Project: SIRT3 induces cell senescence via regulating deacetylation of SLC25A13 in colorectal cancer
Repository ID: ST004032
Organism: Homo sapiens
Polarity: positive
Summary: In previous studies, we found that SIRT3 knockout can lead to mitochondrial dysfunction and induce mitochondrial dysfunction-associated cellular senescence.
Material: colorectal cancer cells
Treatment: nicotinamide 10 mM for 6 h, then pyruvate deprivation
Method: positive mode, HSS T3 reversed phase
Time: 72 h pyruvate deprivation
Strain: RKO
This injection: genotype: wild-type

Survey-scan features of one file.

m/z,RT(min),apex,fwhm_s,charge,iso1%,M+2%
265.2511,7.82,2.9e5,38,-,-,-
258.8852,7.82,2.8e5,23,-,-,-
280.8662,7.84,3.6e5,16,-,-,-
233.9809,7.84,3.0e5,60,-,-,-
115.0387,7.85,1.6e6,6,-,-,-
293.8533,7.85,2.7e5,28,-,-,-
88.0228,7.85,2.4e5,5,-,-,-
107.0490,7.87,2.0e6,161,-,-,-
148.0386,7.87,6.1e5,118,-,-,-
303.8821,7.87,5.5e5,18,-,-,-
111.0803,7.87,4.9e5,114,-,-,-
271.2253,7.87,4.3e5,135,-,-,-
91.0391,7.88,8.6e5,269,-,-,-
186.9554,7.90,4.2e6,34,-,-,-
405.0072,7.90,2.9e6,5,-,-,-
85.0650,7.90,1.8e6,379,-,-,-
185.9839,7.90,7.8e5,41,-,-,-
204.9658,7.90,5.9e5,27,-,-,-
503.9238,7.90,3.3e5,5,-,-,-
634.9540,7.90,2.8e5,4,-,-,-
134.0265,7.90,2.5e5,8,-,-,-
115.0751,7.91,5.3e5,6,-,-,-
115.0387,7.93,1.8e6,9,-,-,-
413.0852,7.93,7.2e5,5,-,-,-
153.0530,7.94,4.3e6,4,-,-,-
373.1024,7.94,4.0e6,4,-,-,-
110.0347,7.94,3.6e6,3,-,-,-
135.0296,7.94,3.3e6,3,-,-,-
119.0349,7.94,2.8e6,4,-,-,-
222.1114,7.94,2.6e6,4,-,-,-
388.1074,7.94,2.4e6,3,-,-,-
270.0835,7.94,2.4e6,3,-,-,-
314.0894,7.94,2.3e6,3,-,-,-
245.0903,7.94,2.1e6,3,-,-,-
376.0999,7.94,1.9e6,3,-,-,-
251.6152,7.94,1.7e6,3,-,-,-
182.0804,7.94,1.5e6,4,-,-,-
578.2536,7.94,1.4e6,3,-,-,-
330.0581,7.94,1.4e6,3,-,-,-
380.1100,7.94,1.3e6,4,-,-,-
666.1284,7.94,1.2e6,3,-,-,-
133.0489,7.94,1.1e6,5,-,-,-
613.1557,7.94,1.1e6,3,-,-,-
327.1647,7.94,1.1e6,3,-,-,-
150.0575,7.94,8.5e5,3,-,-,-
398.2014,7.94,7.8e5,3,-,-,-
385.1696,7.94,7.8e5,4,-,-,-
225.0859,7.94,6.7e5,6,-,-,-
135.0435,7.94,6.6e5,4,-,-,-
313.5973,7.94,6.4e5,3,-,-,-
94.0652,7.94,5.0e5,12,-,-,-
165.0538,7.94,4.3e5,4,-,-,-
164.0924,7.96,4.1e6,3,-,-,-
253.0917,7.96,3.7e6,4,-,-,-
384.0873,7.96,3.6e6,3,-,-,-
304.1487,7.96,3.6e6,6,-,-,-
262.1636,7.96,3.4e6,3,-,-,-
472.2380,7.96,3.1e6,4,-,-,-
342.1642,7.96,2.8e6,3,-,-,-
364.0631,7.96,2.3e6,4,-,-,-
371.6024,7.96,2.1e6,3,-,-,-
464.0790,7.96,1.9e6,4,-,-,-
189.1225,7.96,1.6e6,3,-,-,-
294.5974,7.96,1.6e6,3,-,-,-
207.6383,7.96,1.5e6,4,-,-,-
371.1904,7.96,1.5e6,3,-,-,-
179.1277,7.96,1.5e6,3,-,-,-
375.1127,7.96,1.3e6,3,-,-,-
399.1854,7.96,1.3e6,4,-,-,-
314.1694,7.96,1.2e6,4,-,-,-
225.1223,7.96,1.2e6,3,-,-,-
373.2060,7.96,1.2e6,5,-,-,-
199.1068,7.96,1.1e6,5,-,-,-
341.1799,7.96,1.1e6,3,-,-,-
612.1241,7.96,1.1e6,3,-,-,-
249.1331,7.96,1.0e6,3,-,-,-
108.0806,7.96,9.9e5,4,-,-,-
364.1151,7.96,9.7e5,4,-,-,-
204.1222,7.96,8.8e5,3,-,-,-
128.0450,7.96,8.8e5,3,-,-,-
227.1015,7.96,8.6e5,4,-,-,-
150.0543,7.96,8.2e5,5,-,-,-
193.1307,7.96,8.1e5,5,-,-,-
378.0788,7.96,8.0e5,3,-,-,-
328.1486,7.96,8.0e5,3,-,-,-
291.1534,7.96,7.4e5,3,-,-,-
343.0920,7.96,7.3e5,3,-,-,-
356.1180,7.96,6.6e5,5,-,-,-
285.5789,7.96,6.3e5,3,-,-,-
456.2059,7.96,3.2e5,3,-,-,-
282.1184,7.97,3.9e6,3,-,-,-
238.5969,7.97,2.7e6,3,-,-,-
614.2747,7.97,2.5e6,3,1,34,-
285.0817,7.97,2.5e6,3,-,-,-
476.1865,7.97,2.4e6,3,-,-,-
461.1314,7.97,2.4e6,4,-,-,-
86.0966,7.97,1.9e6,6,-,-,-
151.0958,7.97,1.8e6,5,-,-,-
215.1380,7.97,1.6e6,3,-,-,-
217.1536,7.97,1.6e6,4,-,-,-
